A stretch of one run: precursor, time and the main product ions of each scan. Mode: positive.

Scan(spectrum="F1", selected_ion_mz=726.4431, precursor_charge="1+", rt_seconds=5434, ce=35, MZ=np.array([352.1649,375.2300,419.3880,426.0938,443.1386,445.3954,455.0460,461.3697,465.2498,466.2913,511.6674,518.3236,522.4422,529.2906,541.6790,547.3812,565.3690,605.3259,623.4062,666.2801,667.5511,673.3433,690.9189,707.4125,708.4743]), intensity=np.array([4,5,7,8,7,3,5,5,5,4,7,4,5,100,5,14,5,4,4,4,4,6,26,5,14]))

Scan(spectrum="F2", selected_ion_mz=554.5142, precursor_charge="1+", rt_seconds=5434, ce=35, MZ=np.array([280.3497,518.3002,519.4281,536.4717,537.5346]), intensity=np.array([6,5,13,74,100]))

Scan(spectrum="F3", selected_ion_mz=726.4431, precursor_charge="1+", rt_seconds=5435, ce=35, MZ=np.array([297.0325,302.1743,305.0063,309.2382,317.1025,379.1197,393.1569,397.1580,412.9859,433.4037,440.2779,443.0893,453.2131,455.4837,462.7195,477.1075,478.9816,480.3841,493.7138,512.4222,519.5933,521.3810,524.2669,529.3154,530.3838,544.9407,573.1782,606.2949,614.6462,669.7532,674.5608,681.2507,691.6922,692.4304,708.8164,709.4868]), intensity=np.array([9,8,8,7,12,7,8,9,7,12,14,7,8,7,7,10,17,6,7,36,7,28,9,36,100,13,6,17,14,9,8,12,9,12,12,10]))

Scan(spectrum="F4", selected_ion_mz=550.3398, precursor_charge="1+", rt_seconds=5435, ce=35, MZ=np.array([168.9544,191.2142,209.1557,221.7903,222.9526,237.1927,253.1264,267.1460,296.7459,301.2844,301.9343,316.3167,351.9465,371.2438,377.3300,399.1110,403.3656,411.0583,423.4219,462.2014,470.2032,473.2100,475.4246,481.0662,482.7825,486.1790,488.1981,489.7835,490.4444,504.3082,504.9945,513.4968,514.5666,519.0256,531.4716,532.3541]), intensity=np.array([14,15,17,26,32,21,23,38,49,46,20,16,15,15,15,20,15,15,14,18,21,41,35,16,14,20,23,17,28,39,16,23,21,21,48,100]))

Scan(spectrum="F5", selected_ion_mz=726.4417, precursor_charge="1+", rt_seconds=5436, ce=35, MZ=np.array([234.2739,296.0700,306.9850,308.2322,309.1529,365.3748,367.4135,402.8350,425.4740,432.5015,435.1694,449.0338,456.6594,466.4422,479.2199,493.2819,511.4918,512.3799,527.2911,529.4515,530.4695,548.3409,559.9272,574.9193,577.3325,586.6652,590.4055,595.1111,648.7921,667.5187,679.7581,681.5338,683.2886,708.8289,709.4866,712.4587]), intensity=np.array([5,7,8,18,5,7,6,7,7,6,7,11,9,5,7,12,7,21,9,43,100,12,9,13,5,6,11,13,10,11,9,19,8,10,14,9]))

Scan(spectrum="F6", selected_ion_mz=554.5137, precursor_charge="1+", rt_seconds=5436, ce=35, MZ=np.array([280.2043,281.2285,518.5760,519.4924,536.5394,537.4909]), intensity=np.array([5,4,6,8,56,100]))

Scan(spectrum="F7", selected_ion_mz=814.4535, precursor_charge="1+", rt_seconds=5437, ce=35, MZ=np.array([634.3445,652.4743,796.3825]), intensity=np.array([13,100,4]))

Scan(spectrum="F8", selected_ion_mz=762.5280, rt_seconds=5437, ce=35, MZ=np.array([252.0219,308.7963,349.1541,356.9537,377.2993,381.2702,466.9531,485.0726,491.3640,507.3184,513.5616,519.4484,520.4642,543.8218,551.1125,564.3792,570.2144,572.5289,573.2693,576.9525,582.4143,600.7495,620.8448,621.6652,656.4539,660.5689,674.2829,682.3262,685.2882,694.2917,700.5296,701.1492,704.2596,716.6894,744.0577,745.2097]), intensity=np.array([10,6,9,6,7,11,18,17,68,6,6,8,10,14,16,9,7,7,6,7,9,18,10,7,9,6,9,25,10,10,8,7,8,6,14,100]))

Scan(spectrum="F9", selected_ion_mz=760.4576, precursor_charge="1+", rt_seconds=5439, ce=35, MZ=np.array([266.3214,271.1508,327.3189,333.6934,341.0975,353.2919,402.4394,420.7098,423.7228,450.3868,466.1678,491.2499,497.5245,499.4649,503.3174,513.2728,519.4861,520.5035,525.9002,534.8571,538.3842,548.6506,551.5165,564.2227,576.3815,590.5938,604.1342,621.4894,640.2092,671.6670,702.2974,710.1109,730.5407,731.9232,744.1455,745.1917]), intensity=np.array([7,5,4,7,5,8,5,4,8,4,4,34,4,4,5,16,13,4,4,8,9,7,5,7,8,4,6,8,4,4,9,3,6,6,15,100]))

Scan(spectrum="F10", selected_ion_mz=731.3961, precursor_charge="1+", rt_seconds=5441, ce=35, MZ=np.array([481.2819,491.3282,492.4631]), intensity=np.array([26,100,6]))

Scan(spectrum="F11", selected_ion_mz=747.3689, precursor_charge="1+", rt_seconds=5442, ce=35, MZ=np.array([249.0069,309.1752,325.3447,337.1807,369.1259,395.2854,415.0250,443.2938,469.2557,497.3458,503.4293,504.0936,507.2640,511.2891,520.3592,532.4103,533.1631,535.0521,543.4936,547.5182,582.5147,585.5136,591.4277,595.6989,654.7500,675.6096,687.3214,688.4409,698.2220,705.6894,711.6587,713.8713,719.6744,728.4391,729.5146,730.7093]), intensity=np.array([19,19,23,22,19,27,35,17,21,16,69,15,67,16,22,23,22,21,16,15,20,38,42,39,22,19,16,18,23,25,17,17,16,46,100,27]))

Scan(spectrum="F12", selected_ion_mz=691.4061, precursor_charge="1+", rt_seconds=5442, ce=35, MZ=np.array([257.1080,267.2624,357.2595,365.3444,387.3988,399.4585,437.4233,441.4595,455.4295,461.3290,470.7318,501.3646,511.3851,513.9603,527.5344,528.2664,529.3588,547.2877,553.4019,613.8909,617.3563,619.4902,620.9238,637.5840,645.2228,655.2825,673.3709,682.1946]), intensity=np.array([4,3,57,4,3,3,5,7,5,4,3,10,35,3,9,3,100,7,3,3,3,3,4,7,6,14,47,6]))

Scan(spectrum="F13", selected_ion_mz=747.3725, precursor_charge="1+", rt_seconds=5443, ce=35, MZ=np.array([236.1049,297.2890,307.2185,409.8793,433.1646,445.1119,454.8063,469.2407,475.5062,497.3849,507.2778,529.5202,532.2818,534.4827,539.3952,544.4661,549.3792,566.3956,567.6505,575.5811,585.3614,605.4052,606.6102,609.4656,617.1508,637.5599,659.2827,662.8032,675.1704,685.8987,688.3250,700.9741,710.3337,719.3765,728.2532,729.4855]), intensity=np.array([11,13,21,9,10,9,15,22,15,32,19,18,12,12,9,10,19,10,11,15,30,11,10,24,13,16,36,9,13,13,25,12,15,11,17,100]))

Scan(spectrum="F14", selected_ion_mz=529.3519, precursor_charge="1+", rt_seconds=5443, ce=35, MZ=np.array([171.1604,187.1772,197.1537,215.2475,223.2428,236.9308,257.2063,261.1332,271.2901,301.1611,309.0583,311.0816,317.1940,321.1671,327.3367,339.2538,341.2701,369.0892,377.4406,381.2828,401.3499,419.4718,427.2982,431.3663,437.2481,445.5153,455.4070,459.4119,473.5268,483.3983,485.3271,493.4420,499.5868,501.4337,511.3994]), intensity=np.array([4,4,4,6,12,4,3,4,5,6,3,5,7,4,4,4,4,5,3,6,11,22,3,5,17,3,20,4,7,5,5,11,3,8,100]))

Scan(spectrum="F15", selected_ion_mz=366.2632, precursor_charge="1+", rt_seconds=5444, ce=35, MZ=np.array([132.9352,147.1326,151.9230,188.9662,194.2373,207.0645,216.0113,216.9459,235.0753,238.1983,248.0129,265.7068,273.2442,288.2998,306.0321,308.0614,320.1924,331.2461,338.2019,348.4115,351.1256]), intensity=np.array([3,4,4,7,6,19,4,10,51,5,13,51,4,3,3,4,4,3,13,100,5]))

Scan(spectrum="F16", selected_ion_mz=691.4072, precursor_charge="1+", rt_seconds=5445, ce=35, MZ=np.array([257.2218,264.0133,297.0726,307.2954,329.3701,331.2578,339.1835,357.2277,375.1140,414.8359,441.2767,447.4279,455.3201,461.1746,501.3437,503.4638,509.2592,511.2833,517.2126,527.3589,529.3312,529.9788,547.3938,559.3844,609.3830,631.6274,632.5294,655.4145,673.4082]), intensity=np.array([4,3,4,4,3,4,4,93,4,4,3,4,6,6,9,4,6,23,4,3,100,6,7,4,3,7,5,7,60]))

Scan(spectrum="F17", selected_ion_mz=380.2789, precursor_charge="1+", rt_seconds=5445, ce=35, MZ=np.array([118.0439,140.0448,147.1122,157.1727,169.0329,176.1195,214.7554,223.0048,224.2616,235.1263,245.2559,247.0073,250.2925,252.2757,262.1559,277.2472,280.2691,291.9805,294.0610,298.1753,319.8132,322.2052,334.8555,338.2065,339.2171,344.6579,352.2355,361.8154,363.3675]), intensity=np.array([3,4,11,8,3,5,3,5,4,41,3,6,5,5,11,3,100,7,3,9,3,8,11,5,7,10,15,22,34]))

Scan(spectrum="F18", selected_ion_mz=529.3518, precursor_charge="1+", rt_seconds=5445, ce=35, MZ=np.array([170.8536,195.1708,197.0757,201.1976,209.2130,215.1286,223.1631,233.2342,255.2079,267.3273,271.2719,283.2393,285.2670,295.3406,299.2193,301.1319,309.2632,333.2978,341.1864,373.3654,379.2176,385.3442,401.4582,409.1738,417.3892,419.4456,437.4361,439.2536,445.5261,455.2994,473.5005,483.2495,485.3588,487.7002,493.3428,511.3577]), intensity=np.array([6,13,6,5,5,5,32,7,8,7,9,8,7,9,6,7,6,7,5,5,5,8,6,7,5,19,32,5,7,25,8,8,8,5,13,100]))

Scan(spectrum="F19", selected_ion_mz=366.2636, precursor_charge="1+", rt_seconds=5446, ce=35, MZ=np.array([116.9885,119.0517,178.8297,189.0322,199.1654,207.0409,212.0933,216.1399,217.1882,235.0347,240.8825,243.0017,266.1693,290.2890,294.2899,304.3109,306.8608,308.1447,312.8545,330.3124,331.0549,348.2681,349.2222]), intensity=np.array([4,11,9,13,4,45,4,4,15,59,5,4,71,5,4,5,11,7,5,4,4,100,10]))

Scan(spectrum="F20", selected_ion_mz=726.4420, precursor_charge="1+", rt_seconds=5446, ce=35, MZ=np.array([297.2382,308.0348,311.9712,326.8099,354.2120,368.3165,370.3372,403.4620,409.0554,425.0453,433.1107,441.0156,444.2979,457.2463,458.2277,473.5052,474.8204,485.6768,487.4449,489.3185,495.8847,513.4692,515.2704,531.3224,548.6887,549.4363,560.6317,564.5555,586.1160,587.7006,657.0801,675.3647,681.9983,687.6367,710.5441,712.5914]), intensity=np.array([27,10,16,14,11,33,12,20,13,10,23,12,15,22,9,15,15,13,12,12,20,33,15,100,11,32,20,14,23,17,21,25,10,11,22,13]))

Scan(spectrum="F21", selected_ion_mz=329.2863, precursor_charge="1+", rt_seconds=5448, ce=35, MZ=np.array([133.0645,176.9568,181.0529,183.0207,189.1912,197.1512,198.8120,209.0303,215.0617,225.2332,229.2163,233.1560,251.0202,252.9174,255.1111,259.1459,269.2577,283.1774,284.0759,287.0831,293.2253,297.1707,301.1414,311.1392]), intensity=np.array([4,4,5,6,3,3,4,9,7,4,3,3,7,18,10,4,5,10,4,3,3,10,3,100]))

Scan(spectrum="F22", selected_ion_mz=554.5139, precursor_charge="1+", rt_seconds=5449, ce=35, MZ=np.array([280.3226,518.3993,536.4543]), intensity=np.array([4,6,100]))

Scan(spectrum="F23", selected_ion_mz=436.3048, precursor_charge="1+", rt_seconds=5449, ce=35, MZ=np.array([136.8788,163.0747,180.1022,202.0790,207.8284,220.0876,225.1328,229.1593,254.0942,256.8361,264.9523,267.1028,272.9416,278.2458,296.3096,308.3758,348.4222,358.7685,362.1658,365.2783,373.1974,376.0342,376.7082,377.8060,378.6900,387.2540,393.2466,394.3111,400.7005,401.3575,404.7647,405.6929,415.8614,418.2195,419.1814,427.2793]), intensity=np.array([13,12,17,9,35,34,22,15,16,13,10,10,16,16,15,24,19,9,33,13,18,37,26,8,8,9,16,25,19,17,24,7,28,100,41,23]))

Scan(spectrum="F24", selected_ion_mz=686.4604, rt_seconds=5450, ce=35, MZ=np.array([243.3082,250.0782,252.9998,269.0501,280.2134,307.1314,310.1683,337.1702,375.8065,388.1045,411.1011,412.7052,430.8126,467.3675,486.5517,489.5187,491.7029,497.2845,499.4953,543.1371,554.1667,598.6190,607.9071,622.4476,626.1910,629.5588,636.3423,642.4916,645.7547,651.7312,654.4656,658.8813,667.6122,668.4612]), intensity=np.array([43,21,33,34,23,11,32,16,22,19,16,38,19,40,16,40,13,48,40,30,19,21,31,24,100,15,30,35,34,29,13,38,24,72]))

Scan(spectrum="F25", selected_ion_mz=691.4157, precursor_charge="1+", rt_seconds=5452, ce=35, MZ=np.array([257.1959,357.2003,501.4727,511.5328,527.2850,529.4479,547.4140,591.1435,627.5218,655.4699,673.4675]), intensity=np.array([9,100,5,9,3,42,4,3,3,7,34]))

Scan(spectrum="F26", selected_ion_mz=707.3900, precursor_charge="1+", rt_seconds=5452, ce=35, MZ=np.array([223.1912,336.1953,383.3535,391.2764,400.2331,417.1296,429.4005,441.3745,446.9025,455.2062,469.3726,475.4857,486.4630,493.2582,499.5739,504.4769,538.4078,543.4850,545.2883,547.1625,558.6203,562.7497,566.3484,575.1580,594.8492,595.5681,603.3326,605.6880,619.1682,633.1655,647.0008,647.7465,649.5174,671.6893,688.4521,689.4991]), intensity=np.array([9,7,7,8,6,8,10,8,6,16,6,9,7,100,10,7,9,10,8,8,8,8,5,8,6,41,10,7,7,6,8,17,7,19,8,17]))

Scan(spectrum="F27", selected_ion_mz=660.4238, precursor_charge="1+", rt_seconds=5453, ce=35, MZ=np.array([241.1679,519.3740]), intensity=np.array([9,100]))

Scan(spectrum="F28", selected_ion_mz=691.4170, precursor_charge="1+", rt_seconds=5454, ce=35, MZ=np.array([257.1537,357.2211,511.3722,529.4758,655.3943,673.4014]), intensity=np.array([8,100,6,32,3,14]))

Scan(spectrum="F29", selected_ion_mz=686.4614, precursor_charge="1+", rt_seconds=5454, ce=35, MZ=np.array([256.9888,272.3240,273.2932,277.0607,313.2404,341.0083,352.2902,353.2486,355.0556,366.8937,371.7966,386.2286,405.1224,410.4100,413.4854,415.3513,418.4677,426.4039,429.8954,431.3939,448.9687,466.2538,534.0895,545.6769,547.2874,598.3328,625.3859,626.6480,628.1275,629.4700,632.9849,637.2959,651.4556,652.1917,668.6397,669.3636]), intensity=np.array([23,20,13,18,27,100,10,19,19,14,10,14,30,20,18,31,13,24,31,10,19,23,13,14,15,13,9,15,18,37,12,51,10,32,84,13]))

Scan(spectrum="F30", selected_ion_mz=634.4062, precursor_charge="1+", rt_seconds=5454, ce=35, MZ=np.array([237.2213,282.3422,313.3663,407.4787,493.3687,590.7387,591.4456,616.4730]), intensity=np.array([4,16,23,5,100,4,19,60]))

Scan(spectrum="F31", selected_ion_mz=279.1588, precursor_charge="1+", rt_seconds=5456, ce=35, MZ=np.array([84.8653,95.1256,109.0056,119.0775,123.0362,132.9900,135.1252,136.9251,139.1348,149.0425,151.0500,169.2142,172.9212,181.1177,190.9961,193.0323,195.1072,201.1432,205.0275,207.2276,219.1617,221.2096,224.9737,233.0740,234.9873,236.2538,237.2656,243.2606,249.1431,251.0220,253.0132,261.2371,263.1533,264.2478]), intensity=np.array([5,15,3,7,6,7,4,5,4,8,21,6,4,3,10,13,62,9,15,7,4,27,3,12,32,9,19,15,6,24,8,100,15,9]))

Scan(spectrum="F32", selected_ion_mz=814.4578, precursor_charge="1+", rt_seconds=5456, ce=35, MZ=np.array([634.4850,652.3546]), intensity=np.array([17,100]))

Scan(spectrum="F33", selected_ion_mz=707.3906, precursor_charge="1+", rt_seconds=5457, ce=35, MZ=np.array([248.8239,345.2201,367.3009,369.2376,383.3664,399.0092,429.2924,447.3329,449.0877,454.9992,461.4209,463.4739,471.3517,491.3564,493.4232,495.1121,507.4100,542.4092,543.4824,544.7337,545.6914,574.9733,577.2615,579.6708,595.5287,607.3852,608.2278,615.4885,629.9244,644.7321,661.2289,671.5934,677.3891,688.2450,689.6211,690.7331]), intensity=np.array([8,8,5,6,9,6,9,8,4,9,9,4,6,10,100,6,13,6,4,19,9,8,5,4,31,9,4,4,4,8,11,7,12,16,45,17]))

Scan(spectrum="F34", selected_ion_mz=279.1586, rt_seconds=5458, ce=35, MZ=np.array([84.9173,94.9973,120.9425,124.0448,127.0000,137.1226,139.1355,148.8952,151.0588,153.0471,155.0175,158.9395,166.8951,175.1161,177.1083,181.0098,191.1045,193.0390,195.0759,201.1095,202.8647,205.1452,207.1993,209.1495,216.9744,219.0507,221.1773,232.1039,233.1725,235.1090,237.1899,243.2732,250.1681,251.2563,261.2204,263.0918]), intensity=np.array([25,16,4,6,5,5,4,17,9,4,8,4,14,6,5,7,9,11,59,11,4,30,4,15,4,22,27,6,8,29,14,35,16,13,100,6]))

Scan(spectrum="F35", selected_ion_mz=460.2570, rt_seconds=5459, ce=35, MZ=np.array([171.0437,182.9900,186.2219,193.1404,207.0789,212.1378,221.7676,251.0841,267.1330,269.0484,274.3123,293.3075,297.0152,298.0643,320.0166,323.2808,328.3701,340.3643,343.1575,351.1066,353.3177,355.2784,384.8180,386.3839,389.0961,393.0767,414.0402,415.3249,423.0993,424.4438,425.2668,428.1030,431.2896,442.3558,443.3462,450.9688]), intensity=np.array([15,19,42,21,22,27,15,25,14,16,26,18,32,19,29,29,26,25,32,26,42,33,37,60,47,22,30,21,18,52,45,45,98,100,77,33]))

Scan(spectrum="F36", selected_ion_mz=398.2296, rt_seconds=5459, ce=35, MZ=np.array([140.8929,153.9968,173.1422,177.0613,186.9396,199.0722,203.0068,209.1570,212.0585,217.9561,236.1083,240.2628,242.2454,248.1174,263.1688,265.2942,266.8996,275.2194,282.3329,283.0654,296.3218,330.7316,338.2721,348.3882,349.3123,350.1863,352.1147,356.3430,357.1035,363.3758,367.2209,369.8810,378.9377,380.3183,381.4030]), intensity=np.array([5,5,5,8,4,8,7,12,5,4,11,7,5,5,7,11,3,13,8,18,18,7,12,15,5,6,5,5,4,11,4,31,5,100,6]))

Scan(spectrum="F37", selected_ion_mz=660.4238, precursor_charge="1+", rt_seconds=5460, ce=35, MZ=np.array([241.2433,335.2589,519.3847,642.4514]), intensity=np.array([7,4,100,4]))

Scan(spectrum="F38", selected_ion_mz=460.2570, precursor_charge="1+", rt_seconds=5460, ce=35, MZ=np.array([132.9890,158.9126,169.1712,207.0733,211.1480,212.0283,222.9714,237.7897,255.0390,270.9935,272.9958,326.0385,337.2703,353.2011,365.2490,370.2284,373.2880,377.3275,383.1960,392.9870,411.3093,414.2134,416.9490,425.2004,429.3968,441.0746,442.0689,442.9698,451.1319]), intensity=np.array([32,14,35,20,24,16,11,27,95,14,23,18,26,45,17,100,33,12,17,33,28,56,23,43,79,30,64,32,67]))

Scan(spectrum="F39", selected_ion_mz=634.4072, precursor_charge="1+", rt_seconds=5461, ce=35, MZ=np.array([282.3256,313.2920,314.3120,378.2499,408.1442,493.5900,494.3477,592.2521,617.3535]), intensity=np.array([8,14,9,4,8,23,100,15,78]))

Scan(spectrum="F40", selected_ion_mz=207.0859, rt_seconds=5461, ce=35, MZ=np.array([88.9818,119.0226,128.9158,133.0847,144.9833,146.9473,148.9918,150.9639,176.1204,189.1219]), intensity=np.array([6,7,8,16,7,10,12,23,5,100]))

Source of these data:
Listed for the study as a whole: Petroselinum crispum, blank sample
Mass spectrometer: LTQ-FT (Thermo Fisher Scientific)
Run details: cultivar: Paramount; organism: Petroselinum crispum; treatment: greenhouse grown, 34S labeled
Study: LC-MS analysis of parsley
Repository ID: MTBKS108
